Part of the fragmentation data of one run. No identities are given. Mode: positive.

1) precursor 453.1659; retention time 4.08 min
[453.167, 999]
[385.169, 143]
[424.225, 119]
[389.148, 101]
[406.876, 99]
[241.109, 92]
[368.887, 90]
[353.964, 87]
[290.708, 85]
[438.236, 85]
[365.862, 84]
[282.892, 82]
[392.177, 80]
[107.964, 78]
[311.100, 78]
[319.191, 78]
[349.165, 78]
[237.186, 77]
[137.960, 75]
[283.951, 75]
[420.234, 75]
[450.199, 73]
[245.083, 72]
[313.157, 72]
[326.908, 72]
[352.225, 72]
[409.865, 72]
[130.039, 70]
[230.249, 70]
[291.032, 70]
[390.897, 70]
[397.958, 70]
[377.160, 68]
[391.212, 68]
[400.701, 68]
[156.137, 66]

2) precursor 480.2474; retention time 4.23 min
[480.250, 999]
[444.267, 112]
[405.732, 58]
[226.965, 51]
[344.907, 50]
[223.068, 50]
[369.892, 50]
[387.234, 50]
[403.245, 48]
[418.406, 47]
[178.096, 46]
[448.119, 46]
[191.170, 44]
[140.074, 43]
[177.084, 43]
[280.199, 43]
[417.930, 43]
[282.115, 42]
[360.917, 42]
[390.262, 42]
[445.273, 41]
[445.338, 40]
[136.079, 39]
[279.134, 39]
[267.919, 37]
[386.226, 37]
[417.006, 37]
[234.139, 36]
[477.171, 36]
[134.060, 36]
[322.138, 36]
[401.178, 36]
[229.150, 35]
[451.119, 35]
[244.142, 34]
[297.181, 34]

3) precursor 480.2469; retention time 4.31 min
[480.249, 999]
[444.270, 97]
[478.220, 35]
[358.228, 34]
[394.210, 31]
[386.227, 28]
[445.271, 27]
[413.875, 17]
[185.964, 17]
[359.052, 16]
[395.439, 16]
[413.187, 16]
[135.886, 15]
[237.081, 15]
[387.231, 15]
[423.202, 14]
[471.100, 14]
[474.268, 14]
[317.096, 14]
[362.345, 14]
[378.312, 13]
[388.886, 13]
[397.214, 13]
[419.115, 13]
[362.148, 13]
[381.699, 13]
[280.159, 13]
[425.114, 13]
[235.295, 12]
[438.669, 12]
[463.236, 12]
[368.252, 12]
[435.078, 12]
[446.275, 12]
[97.065, 12]
[351.728, 12]

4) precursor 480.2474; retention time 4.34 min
[480.247, 999]
[444.268, 104]
[386.228, 62]
[445.271, 56]
[394.211, 36]
[151.144, 17]
[317.167, 17]
[195.105, 16]
[257.126, 16]
[465.015, 16]
[245.082, 15]
[478.673, 15]
[242.918, 15]
[287.064, 15]
[338.114, 15]
[149.096, 15]
[177.094, 15]
[396.686, 15]
[399.872, 15]
[422.210, 15]
[401.892, 14]
[464.869, 14]
[332.229, 13]
[175.988, 13]
[269.080, 13]
[318.185, 13]
[437.115, 13]
[441.169, 12]
[385.027, 12]
[469.528, 12]
[383.681, 12]
[438.868, 12]
[461.045, 12]
[249.153, 11]
[435.165, 11]
[156.082, 11]

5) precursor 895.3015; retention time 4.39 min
[895.303, 999]
[599.647, 56]
[603.279, 55]
[891.493, 54]
[200.112, 51]
[664.960, 48]
[867.305, 46]
[588.649, 45]
[603.656, 45]
[706.717, 43]
[780.755, 43]
[476.025, 42]
[660.742, 42]
[684.982, 42]
[744.676, 42]
[276.279, 41]
[438.186, 41]
[476.121, 41]
[573.231, 41]
[719.708, 41]
[738.767, 40]
[856.388, 40]
[864.240, 40]
[893.444, 40]
[359.041, 39]
[703.879, 39]
[736.816, 39]
[802.956, 39]
[733.262, 38]
[792.674, 38]
[804.006, 37]
[811.291, 37]
[666.691, 36]
[453.809, 35]
[655.055, 35]
[697.840, 35]

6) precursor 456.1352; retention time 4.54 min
[456.140, 999]
[442.134, 142]
[236.016, 88]
[326.094, 82]
[297.885, 79]
[310.956, 79]
[379.963, 79]
[279.078, 77]
[181.097, 73]
[198.054, 73]
[212.020, 73]
[268.070, 72]
[342.075, 72]
[351.079, 72]
[331.059, 70]
[365.123, 70]
[398.115, 70]
[148.076, 69]
[273.951, 69]
[366.887, 69]
[379.184, 69]
[354.087, 67]
[449.161, 67]
[159.036, 66]
[313.865, 66]
[409.109, 66]
[439.224, 66]
[333.083, 65]
[175.147, 63]
[235.118, 63]
[348.094, 63]
[400.262, 63]

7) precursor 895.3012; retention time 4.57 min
[895.303, 999]
[867.309, 34]
[804.252, 24]
[893.300, 14]
[218.944, 13]
[720.244, 12]
[892.291, 11]
[582.916, 11]
[706.183, 10]
[574.794, 10]
[868.306, 10]
[603.180, 10]
[869.302, 9]
[131.085, 9]
[725.647, 9]
[880.103, 9]
[696.998, 9]
[784.624, 9]
[567.132, 8]
[845.575, 8]
[205.041, 8]
[316.189, 8]
[809.369, 8]
[892.542, 8]
[893.772, 8]
[642.764, 8]
[802.809, 8]
[859.435, 8]
[757.236, 8]
[504.451, 8]
[611.741, 8]
[668.042, 8]
[704.797, 8]
[710.696, 8]
[800.799, 8]
[852.673, 8]

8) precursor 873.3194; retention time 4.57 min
[873.319, 999]
[454.140, 350]
[482.130, 275]
[217.134, 213]
[698.255, 186]
[601.206, 183]
[385.080, 157]
[629.207, 144]
[172.111, 139]
[413.068, 139]
[602.216, 108]
[245.127, 100]
[551.182, 98]
[244.158, 90]
[699.244, 89]
[120.080, 87]
[271.140, 83]
[560.134, 78]
[455.146, 74]
[552.193, 74]
[630.209, 71]
[414.081, 69]
[727.261, 66]
[603.218, 65]
[654.749, 62]
[243.147, 60]
[729.276, 60]
[272.137, 59]
[456.136, 56]
[530.181, 53]
[601.368, 52]
[361.061, 51]
[418.231, 49]
[290.073, 48]
[429.105, 48]
[587.171, 48]

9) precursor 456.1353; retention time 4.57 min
[456.137, 999]
[347.091, 119]
[320.074, 117]
[321.078, 84]
[232.070, 80]
[369.113, 76]
[323.072, 71]
[449.145, 71]
[320.101, 70]
[165.094, 62]
[363.107, 62]
[228.100, 59]
[397.112, 58]
[256.897, 55]
[299.199, 55]
[346.092, 55]
[379.308, 55]
[442.131, 55]
[399.247, 54]
[418.655, 54]
[372.220, 53]
[270.248, 49]
[349.172, 49]
[284.057, 48]
[454.127, 48]

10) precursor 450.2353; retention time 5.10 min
[450.238, 999]
[372.431, 125]
[388.896, 125]
[340.207, 123]
[372.912, 123]
[354.915, 119]
[156.140, 115]
[375.032, 101]
[359.146, 99]
[448.216, 97]
[323.225, 93]
[253.875, 91]
[337.262, 87]
[356.864, 87]
[412.783, 87]
[291.829, 85]
[304.910, 85]
[372.789, 83]
[402.791, 83]
[407.860, 83]
[431.238, 83]
[128.961, 81]
[341.225, 81]
[387.006, 81]
[425.036, 81]
[426.769, 81]
[243.123, 72]
[245.101, 72]
[249.109, 72]
[329.164, 72]
[375.190, 72]
[413.272, 72]
[293.235, 70]
[301.178, 70]
[353.848, 70]
[402.020, 70]

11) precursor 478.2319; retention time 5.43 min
[478.234, 999]

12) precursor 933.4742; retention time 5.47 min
[478.232, 999]
[480.230, 320]
[479.237, 197]
[481.230, 77]
[478.337, 30]

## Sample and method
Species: Cyanobacteria
Instrument: maXis
Preparation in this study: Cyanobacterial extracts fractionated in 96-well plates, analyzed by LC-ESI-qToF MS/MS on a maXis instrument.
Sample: method: LC-ESI-qToF MS/MS, maXis
Project: Cyanobacteria
